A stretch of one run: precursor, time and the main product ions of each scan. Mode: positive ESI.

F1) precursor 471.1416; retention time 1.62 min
120.0393  12%
166.0770  4%
181.0730  6%
186.0189  20%
204.0238  3%
211.0572  38%
215.1422  4%
221.0727  3%
233.0397  4%
278.1498  4%
281.1154  4%
283.0338  4%
283.0706  100%
283.1629  4%
284.0796  8%
286.1504  3%
288.1573  5%
376.9916  4%
389.0711  4%
410.7491  6%
425.0699  3%
427.0706  4%

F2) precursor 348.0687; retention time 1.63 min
113.0242  5%
133.0461  5%
136.0600  4%
144.0158  4%
159.0259  4%
165.0550  4%
169.0841  5%
172.0341  59%
173.0345  6%
181.0682  7%
199.0186  8%
227.9735  4%
245.0322  8%
255.1171  3%
258.0877  6%
263.0397  8%
290.0697  5%
303.0365  5%
303.2914  5%
313.1658  5%
314.1591  6%
348.0709  100%

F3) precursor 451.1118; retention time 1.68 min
160.0097  7%
171.0700  5%
181.0710  6%
199.0769  7%
211.0469  4%
255.9621  5%
272.1064  7%
284.0650  5%
284.1020  100%
285.1082  28%
286.0998  6%
298.1203  9%
299.0609  4%
299.1332  31%
300.1354  6%
330.0901  22%
332.0176  4%
332.0885  4%
338.1268  4%
353.0771  4%
357.0225  4%
451.1122  37%

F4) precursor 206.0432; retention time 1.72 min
111.0423  5%
129.0510  63%
135.0445  7%
160.0372  5%
165.0460  3%
171.0180  3%
171.0648  36%
178.0444  10%
179.0618  4%
188.0327  3%
189.0743  100%
190.0754  4%
206.0427  44%

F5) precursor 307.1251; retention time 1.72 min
166.0928  6%
179.0496  5%
188.9093  5%
206.1285  5%
227.0274  10%
245.0039  7%
248.0562  6%
255.0427  4%
256.9020  5%
261.0630  7%
263.1005  6%
265.0465  9%
268.0249  5%
269.1311  8%
276.0698  12%
278.1512  8%
282.0357  6%
290.1006  14%
293.2313  4%
305.1257  5%
307.1232  100%

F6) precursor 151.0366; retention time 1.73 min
90.9365  3%
92.0486  3%
132.0345  4%
151.0363  100%

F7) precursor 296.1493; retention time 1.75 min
84.0715  3%
85.0238  33%
86.0314  3%
100.0704  3%
130.0512  5%
144.1015  2%
148.1129  6%
165.0671  6%
177.1567  3%
184.0530  3%
209.1234  3%
230.0780  3%
232.9839  3%
237.0707  7%
238.0876  4%
245.0867  5%
251.1956  3%
256.9983  3%
259.1139  4%
280.0507  3%
294.1344  4%
296.1503  100%

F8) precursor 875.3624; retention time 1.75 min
126.0523  28%
132.1057  10%
138.0528  9%
186.0779  18%
204.0840  80%
204.1241  9%
219.1356  31%
274.0946  24%
292.0970  15%
366.1300  13%
366.1509  12%
422.2132  100%
423.2263  13%
582.3224  9%
584.2481  11%
584.2987  8%
604.9838  9%
622.0490  9%
657.2357  16%
658.2446  8%
661.2422  9%
875.3555  21%

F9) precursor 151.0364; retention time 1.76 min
136.0141  11%
146.0262  6%
151.0367  100%

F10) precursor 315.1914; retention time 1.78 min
105.0291  6%
139.0823  8%
141.0124  9%
149.0574  89%
152.0646  7%
154.0866  55%
154.1480  7%
162.1080  9%
166.0244  9%
167.0342  9%
172.0934  20%
219.0047  6%
232.9175  6%
232.9796  11%
237.0990  10%
253.0888  7%
256.1124  29%
257.0884  8%
273.9543  7%
274.9949  8%
300.0787  23%
315.1918  100%

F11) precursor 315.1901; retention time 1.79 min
106.0344  5%
122.9992  6%
134.0576  7%
135.0667  7%
141.0561  8%
149.0564  87%
150.0610  9%
154.0836  59%
159.0285  12%
162.1095  7%
163.1182  7%
166.0188  15%
172.0976  26%
186.1237  9%
193.0114  8%
196.9530  8%
208.0951  9%
256.1212  23%
259.3175  10%
278.1238  8%
300.0803  43%
315.1898  100%

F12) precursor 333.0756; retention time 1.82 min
105.0303  5%
106.0300  5%
138.0904  4%
141.0086  12%
141.0213  10%
149.0563  100%
150.0612  9%
156.1013  10%
158.1033  6%
169.0044  36%
187.1375  4%
201.0294  32%
202.0397  8%
203.0226  5%
232.0570  4%
233.0341  4%
233.1542  6%
250.9610  4%
270.1281  4%
278.0593  5%
317.2744  5%
327.8619  5%

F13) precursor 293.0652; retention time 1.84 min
84.0364  8%
85.0259  44%
130.0465  28%
135.9871  7%
144.0995  7%
153.0369  9%
169.1304  9%
182.0137  7%
199.0206  100%
199.0763  16%
200.0234  9%
229.0455  7%
233.1044  12%
235.0374  9%
237.0786  23%
240.9242  8%
252.0902  9%
259.9418  11%
262.8915  10%
278.1079  11%
291.1687  10%
293.0646  18%

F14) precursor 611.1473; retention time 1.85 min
135.0532  4%
268.1078  13%
282.1274  5%
283.1320  64%
284.1353  12%
314.0952  10%
315.1071  3%
339.0876  2%
435.1184  6%
444.1405  15%
445.1467  3%
459.1668  5%
490.1287  33%
491.1283  9%
492.1279  4%
611.1481  100%

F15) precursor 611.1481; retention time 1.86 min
135.0519  2%
149.0803  1%
182.0630  1%
268.1087  12%
269.1090  2%
283.1310  41%
284.1356  6%
314.0930  4%
435.1140  3%
436.1186  2%
444.1417  9%
445.1429  2%
459.1623  2%
490.1289  30%
491.1318  7%
492.1412  2%
611.1476  100%

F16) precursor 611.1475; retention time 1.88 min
135.0530  5%
268.1069  13%
283.1304  52%
284.1357  13%
314.0969  8%
315.1002  2%
435.1192  3%
444.1412  13%
445.1424  6%
446.1434  2%
459.1670  3%
460.1641  2%
490.1273  41%
491.1287  14%
492.1269  5%
611.1490  100%

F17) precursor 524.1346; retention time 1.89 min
135.0521  5%
152.0676  9%
165.0069  4%
167.0907  17%
184.0954  9%
196.0429  8%
197.0499  3%
214.0525  100%
215.0548  10%
216.0496  5%
311.0891  5%
524.1337  13%

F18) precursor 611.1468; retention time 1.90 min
135.0509  10%
149.0820  5%
268.1064  16%
268.1370  3%
281.1135  3%
283.1305  58%
284.1296  10%
301.0788  3%
314.0966  7%
315.1296  4%
324.1390  3%
435.1221  6%
436.1226  4%
437.1153  4%
444.1406  14%
445.1467  5%
459.1678  4%
490.0685  3%
490.1266  39%
491.1337  11%
492.1259  4%
611.1481  100%

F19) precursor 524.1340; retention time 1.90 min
136.0739  4%
152.0678  9%
165.0095  3%
167.0925  15%
182.0780  4%
184.0955  7%
196.0391  3%
214.0520  100%
215.0549  11%
216.0456  4%
311.0883  5%
517.9868  3%
524.1356  24%

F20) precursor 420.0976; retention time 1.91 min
86.0554  6%
113.0314  5%
132.0586  8%
135.0725  8%
150.0522  6%
151.0845  5%
156.0140  7%
168.0591  5%
181.0728  100%
182.0741  9%
200.0397  9%
206.0798  5%
216.0239  7%
216.0441  7%
218.0482  12%
227.1099  5%
244.0325  12%
244.0658  86%
245.0674  16%
339.0411  6%
357.1094  15%
388.1114  6%

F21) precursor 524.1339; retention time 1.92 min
136.0726  3%
152.0669  7%
165.0082  4%
167.0919  32%
168.0984  3%
184.0946  18%
196.0439  10%
197.0485  5%
214.0525  100%
215.0552  12%
216.0479  5%
311.0853  7%
524.1356  28%

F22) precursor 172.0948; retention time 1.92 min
135.0824  6%
137.0514  5%
149.0551  7%
153.0873  6%
154.0858  100%
155.0692  6%
159.0668  6%
172.0954  79%

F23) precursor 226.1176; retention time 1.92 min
85.0546  8%
101.0546  5%
107.0468  5%
112.9452  7%
120.0784  7%
138.0972  5%
140.0423  25%
140.0720  6%
150.0520  6%
151.0361  100%
156.9601  6%
161.0214  6%
172.9375  5%
180.1130  29%
190.0970  9%
192.0939  5%
202.9659  5%
202.9921  6%
208.1103  23%
209.0810  5%
209.1256  25%
226.1210  40%

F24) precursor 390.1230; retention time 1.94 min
122.0979  7%
140.0668  6%
150.0838  11%
156.0384  6%
170.0249  6%
196.0761  81%
197.0791  10%
198.0828  7%
202.1098  6%
214.0871  18%
240.0490  7%
243.9965  7%
260.0209  6%
273.1113  6%
309.1726  8%
311.0135  8%
312.0967  7%
332.0756  6%
367.9206  8%
384.0484  6%
388.1081  7%
390.1217  100%

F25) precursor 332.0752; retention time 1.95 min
149.0570  100%
150.0627  6%
156.0392  49%
157.0383  7%
157.0559  4%
181.0092  4%
197.0575  3%
199.0311  11%
210.0531  7%
212.0443  4%
212.0747  5%
219.0460  4%
231.0688  3%
244.0453  4%
252.0026  3%
284.1014  5%
299.1307  7%
307.0361  4%
315.1331  5%
316.0813  4%
332.0712  8%

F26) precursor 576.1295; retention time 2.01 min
174.0224  7%
180.0645  5%
192.0324  4%
210.0448  5%
218.0125  8%
236.0207  9%
254.0327  20%
327.1049  10%
345.1107  4%
371.0934  7%
397.0713  44%
398.0739  9%
415.0805  100%
416.0822  24%
417.0866  4%
438.0974  3%

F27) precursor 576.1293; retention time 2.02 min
180.0620  4%
192.0309  6%
209.0821  3%
210.0441  5%
218.0100  5%
236.0233  8%
254.0355  14%
327.1028  7%
345.1081  4%
397.0718  37%
398.0752  14%
415.0818  100%
416.0844  17%

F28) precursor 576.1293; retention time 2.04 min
174.0217  6%
180.0634  5%
192.0321  9%
210.0433  8%
218.0123  5%
236.0222  11%
254.0343  18%
272.0421  3%
327.0983  5%
371.0962  3%
397.0708  43%
398.0745  15%
415.0824  100%
416.0833  25%

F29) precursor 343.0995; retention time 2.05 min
105.0310  12%
130.0268  5%
134.0239  37%
148.0733  6%
149.0614  6%
163.0734  10%
167.0662  97%
167.1056  9%
168.0677  13%
168.1018  6%
176.0356  27%
199.0232  8%
212.0614  5%
212.0832  5%
217.0306  10%
228.1147  7%
257.1032  5%
283.1489  5%
284.1340  5%
324.1717  5%
341.0874  5%
343.1006  100%

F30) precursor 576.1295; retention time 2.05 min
174.0217  3%
180.0700  6%
192.0322  4%
218.0122  4%
236.0233  12%
254.0338  15%
272.0407  5%
327.1026  3%
345.1163  4%
397.0706  50%
398.0733  7%
415.0822  100%
416.0858  26%
417.0855  4%
438.0950  3%

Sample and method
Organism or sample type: Homo sapiens
Mass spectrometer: maXis
Study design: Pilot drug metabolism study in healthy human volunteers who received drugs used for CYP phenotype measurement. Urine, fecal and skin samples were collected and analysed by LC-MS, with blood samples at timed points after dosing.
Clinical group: healthy
Material: urine
Project: DrugMetabolism
Accession: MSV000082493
